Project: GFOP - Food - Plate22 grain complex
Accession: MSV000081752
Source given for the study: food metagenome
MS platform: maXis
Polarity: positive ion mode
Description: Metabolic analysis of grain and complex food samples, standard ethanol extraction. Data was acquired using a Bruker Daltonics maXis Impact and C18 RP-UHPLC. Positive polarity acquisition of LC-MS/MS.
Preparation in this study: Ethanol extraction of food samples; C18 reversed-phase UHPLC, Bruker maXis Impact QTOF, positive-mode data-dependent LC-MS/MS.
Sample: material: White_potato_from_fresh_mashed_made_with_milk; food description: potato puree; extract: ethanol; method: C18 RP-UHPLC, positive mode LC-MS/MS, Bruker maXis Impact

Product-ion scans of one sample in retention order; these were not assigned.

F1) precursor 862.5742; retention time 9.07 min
263.2432 5
265.2578 6
283.0252 22
284.0272 5
339.2959 4
601.5342 100
602.5380 36
603.5483 34
604.5494 11
859.5433 4

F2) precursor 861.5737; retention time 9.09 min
263.2422 6
265.2589 6
283.0253 54
284.0294 7
339.2987 5
575.5184 6
576.5211 7
601.5341 100
602.5378 50
603.5471 35
604.5513 13
858.5401 11
859.5513 6

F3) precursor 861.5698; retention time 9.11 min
263.2423 5
265.2601 6
283.0252 59
284.0280 8
339.2985 5
575.5203 5
576.5244 6
601.5343 100
602.5370 49
603.5475 41
604.5504 13
858.5400 12
859.5457 7

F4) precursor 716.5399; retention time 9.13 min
123.1201 4
239.2402 9
263.2438 4
282.2874 6
306.2885 4
308.3035 14
313.2813 7
575.5182 100
576.5231 46
577.5309 41
578.5398 16
599.5168 7
621.5026 7

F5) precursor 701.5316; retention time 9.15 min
95.0926 7
109.1050 14
123.1182 6
149.1354 7
151.1557 7
155.0143 6
183.0457 11
184.0769 19
239.2384 8
247.2478 6
263.2433 14
264.2509 6
265.2558 10
313.2844 11
337.2747 9
339.2985 9
575.4283 6
575.5195 100
576.5213 56
577.5262 9
599.5267 5
600.5190 42
601.5318 29
602.5364 8
603.5513 41
604.5566 21

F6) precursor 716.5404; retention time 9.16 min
95.0879 4
239.2426 6
263.2435 5
306.2864 6
313.2816 4
337.2815 4
575.5176 100
576.5206 44
577.5297 14

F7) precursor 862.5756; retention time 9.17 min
265.2581 5
283.0250 14
339.2966 4
601.5334 100
602.5372 33
603.5485 29
604.5485 10

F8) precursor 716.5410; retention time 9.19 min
95.0873 4
239.2423 6
263.2427 6
306.2859 6
575.5177 100
576.5210 46
577.5264 11

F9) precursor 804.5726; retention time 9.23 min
86.0988 8
146.9849 100
184.0771 12
465.2502 8
599.5167 28
600.5194 9
601.5325 13
602.5395 5
621.5011 72
622.5037 29
623.5164 33
624.5203 10
745.4973 55
746.5002 29
747.5112 26
748.5162 11
804.5723 89

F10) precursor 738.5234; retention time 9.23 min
120.9684 25
164.0123 100
184.0777 15
263.2399 8
265.2623 7
306.2889 14
339.2978 8
439.2348 10
575.5226 55
576.5225 29
597.4987 55
598.5029 28
599.5173 40
600.5217 11
601.5311 29
602.5393 8
603.5486 19
695.4756 38
696.4810 19
738.5184 64

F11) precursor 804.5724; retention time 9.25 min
86.0984 6
146.9849 100
164.9960 5
184.0773 8
263.2432 4
465.2498 8
502.3423 4
599.5194 30
600.5213 12
601.5300 9
621.5005 83
622.5034 34
623.5148 20
624.5138 7
745.4966 67
746.5009 32
747.5071 22
748.5092 6
804.5717 97

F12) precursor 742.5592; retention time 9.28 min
109.1041 5
123.1202 4
164.0114 6
184.0768 7
263.2450 7
265.2591 9
308.3013 9
337.2786 4
339.2970 4
576.5222 5
598.5059 6
599.5223 10
601.5348 100
602.5365 50
603.5486 35
604.5515 12
696.4884 5
739.5248 8

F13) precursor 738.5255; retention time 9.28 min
120.9679 16
123.1219 6
164.0122 27
265.2585 5
337.2787 4
339.2976 4
439.2357 4
575.5171 19
576.5213 10
597.4996 21
598.5067 10
599.5175 7
601.5327 100
602.5364 28
603.5466 8
695.4803 11
738.5242 22

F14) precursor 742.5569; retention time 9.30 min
164.0105 4
263.2437 5
265.2568 5
306.2859 6
308.3002 6
339.2993 4
599.5144 5
601.5330 100
602.5380 42
603.5462 25
604.5480 7

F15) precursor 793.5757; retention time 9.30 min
146.9848 15
184.0772 100
185.0819 6
196.0784 15
599.5190 6
621.4996 13
745.4951 12
746.4999 6
782.5891 14
783.5926 8
784.5965 5

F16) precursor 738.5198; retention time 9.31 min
120.9685 8
164.0126 17
263.2437 6
265.2579 8
575.5186 12
597.5013 12
598.5038 6
599.5170 4
601.5349 100
602.5378 25
695.4791 9
738.5247 14

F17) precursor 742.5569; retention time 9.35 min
265.2587 7
306.2867 5
308.3015 5
601.5336 100
602.5370 45
603.5450 14

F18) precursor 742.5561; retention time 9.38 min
263.2436 5
265.2586 5
601.5338 100
602.5372 47
603.5423 12

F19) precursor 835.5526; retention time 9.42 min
184.0784 5
239.2421 4
575.5169 100
576.5215 46
577.5272 16

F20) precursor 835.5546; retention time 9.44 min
184.0775 4
239.2418 5
575.5179 100
576.5208 44
577.5270 13

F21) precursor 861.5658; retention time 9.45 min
135.1187 4
262.0562 10
265.2571 6
283.0244 27
601.5346 100
602.5388 51
603.5464 28
604.5540 7
858.5342 5

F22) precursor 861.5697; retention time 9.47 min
262.0538 7
263.2423 5
265.2582 4
283.0267 22
601.5331 100
602.5371 44
603.5468 21
604.5502 8
858.5394 5

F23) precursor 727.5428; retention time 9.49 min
95.0888 5
149.0025 5
184.0798 28
263.2422 10
265.2567 10
337.2799 9
339.2988 8
598.5093 4
599.5146 5
601.5317 100
602.5371 46
603.5366 12

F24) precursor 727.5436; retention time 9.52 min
95.0905 4
97.1036 4
121.1036 5
135.1197 7
149.0008 6
183.0442 9
184.0778 36
247.2461 5
263.2427 9
265.2555 7
337.2822 10
339.2978 8
598.4961 5
599.5123 7
601.5337 100
602.5347 44
603.5348 7
724.5110 8

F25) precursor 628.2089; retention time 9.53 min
167.0554 7
223.0665 73
224.0680 11
225.0476 26
226.0472 4
227.0460 5
267.0041 9
281.0547 10
282.0587 4
285.0165 37
286.0178 6
287.0134 8
297.0883 7
299.0681 43
300.0690 17
301.0648 12
303.0254 5
341.0241 9
355.0763 100
356.0739 31
357.0738 28
359.0360 21
360.0374 8
361.0356 6
371.1071 27
372.1060 7
373.0950 6
383.3243 5
429.0955 17

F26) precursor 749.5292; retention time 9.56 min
148.9998 62
150.0036 6
167.0112 5
184.0770 100
185.0838 5
265.2577 4
337.2852 5
467.2611 7
469.2830 8
575.5179 12
576.5142 6
601.5366 26
602.5320 10
603.5332 12
604.5484 11
605.5527 13
623.5155 48
624.5222 17
625.5256 5
641.5300 4
746.5885 13
747.5892 8
749.5281 62

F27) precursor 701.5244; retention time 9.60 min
95.0870 5
109.1040 6
137.1365 5
183.0486 11
184.0780 7
245.2271 5
263.2407 10
313.2827 6
337.2805 6
338.2828 6
384.3309 6
385.3318 5
401.3553 5
575.5167 100
576.5193 38
577.5302 5
600.5188 24
601.5281 23
602.5341 12
603.5516 42
604.5523 25
665.6090 8

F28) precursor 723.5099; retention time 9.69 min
109.1018 4
123.1191 5
148.9995 13
183.0448 6
263.2440 8
265.2585 10
337.2793 7
339.2977 8
575.5111 7
576.5151 5
579.5373 5
597.4949 18
598.4954 5
599.5076 5
601.5325 100
602.5371 32
603.5515 5
723.5058 17

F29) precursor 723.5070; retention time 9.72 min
95.0875 5
121.1016 4
148.9998 17
149.1356 4
183.0434 6
263.2412 6
265.2546 6
337.2766 5
339.2944 8
575.5161 6
576.5150 5
597.4947 10
598.5038 5
601.5304 100
602.5363 27
723.5118 15

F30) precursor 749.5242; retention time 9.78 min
148.9998 62
167.0100 4
184.0766 100
185.0786 10
313.2803 10
337.2804 9
469.2815 8
575.5114 8
601.5320 22
602.5331 8
603.5368 7
604.5468 4
605.5542 7
623.5144 34
624.5168 18
625.5223 4
746.5856 5
747.5826 5
749.5216 48

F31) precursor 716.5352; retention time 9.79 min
239.2409 6
263.2431 5
282.2846 11
306.2846 43
307.2861 11
313.2781 5
337.2786 4
575.5139 100
576.5179 47
577.5234 11

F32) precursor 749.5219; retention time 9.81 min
148.9991 68
167.0121 4
184.0765 100
185.0784 9
313.2813 10
337.2812 13
467.2635 4
469.2770 7
575.5132 7
601.5330 24
602.5329 16
603.5320 5
604.5464 5
605.5591 8
623.5127 51
624.5151 19
746.5864 6
747.5848 4
749.5219 66

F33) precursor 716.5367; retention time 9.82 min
239.2434 7
263.2411 6
282.2846 13
306.2843 48
307.2872 9
313.2767 6
575.5146 100
576.5176 41
577.5240 14

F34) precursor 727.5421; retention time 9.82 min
109.1030 4
123.1206 4
148.9987 6
183.0458 8
263.2403 7
265.2572 8
337.2801 10
339.2931 9
599.5129 4
601.5297 100
602.5331 47
603.5370 11
724.5115 7

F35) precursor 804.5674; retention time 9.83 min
86.0981 5
146.9835 100
164.9942 5
184.0768 31
204.0433 6
465.2403 6
502.3397 5
575.5141 5
599.5128 19
600.5148 12
601.5342 11
621.4958 61
622.4990 20
623.5080 29
624.5128 8
745.4904 53
746.4927 29
747.5012 24
748.5121 11
804.5688 78

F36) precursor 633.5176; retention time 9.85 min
355.2917 10
383.3228 7
405.3037 8
411.3517 13
433.3448 5
439.3867 5
495.4497 7
517.4359 5
631.4798 7
631.5433 8
633.5204 100

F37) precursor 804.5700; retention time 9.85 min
86.0987 11
146.9838 100
184.0761 34
204.0463 7
263.2412 6
465.2542 8
599.5112 23
600.5176 14
601.5244 15
621.4981 69
622.5010 22
623.5108 30
624.5164 9
633.5184 7
661.6292 4
745.4925 46
746.4927 25
747.5061 35
748.5092 11
800.6149 5
802.6109 5
804.5645 85

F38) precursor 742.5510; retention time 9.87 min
95.0871 5
184.0759 47
263.2419 6
265.2565 8
306.2851 23
307.2891 6
308.3002 59
309.3018 11
337.2799 7
339.2961 5
599.5145 4
601.5298 100
602.5336 42
603.5423 20
604.5446 5

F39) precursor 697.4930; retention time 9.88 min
95.0872 13
97.1031 5
98.9832 5
109.1020 16
120.9651 11
121.1021 11
123.1200 10
135.1158 9
137.1356 9
155.0152 6
161.1374 7
165.1709 5
173.0224 7
175.1550 8
239.2413 11
245.2344 7
263.2452 26
264.2484 5
265.2515 8
306.2813 10
313.2776 9
337.2802 23
339.2966 11
575.5149 97
576.5150 34
577.5270 10
597.4899 12
598.4922 8
599.5132 100
600.5172 39
601.5261 49
602.5388 19
603.5414 51
604.5512 13
695.4768 8
697.4935 6

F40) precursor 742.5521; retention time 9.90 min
184.0759 58
263.2406 6
265.2569 7
306.2828 32
307.2870 7
308.2997 68
309.3027 14
337.2794 7
339.2940 6
601.5291 100
602.5333 46
603.5415 19
604.5472 6
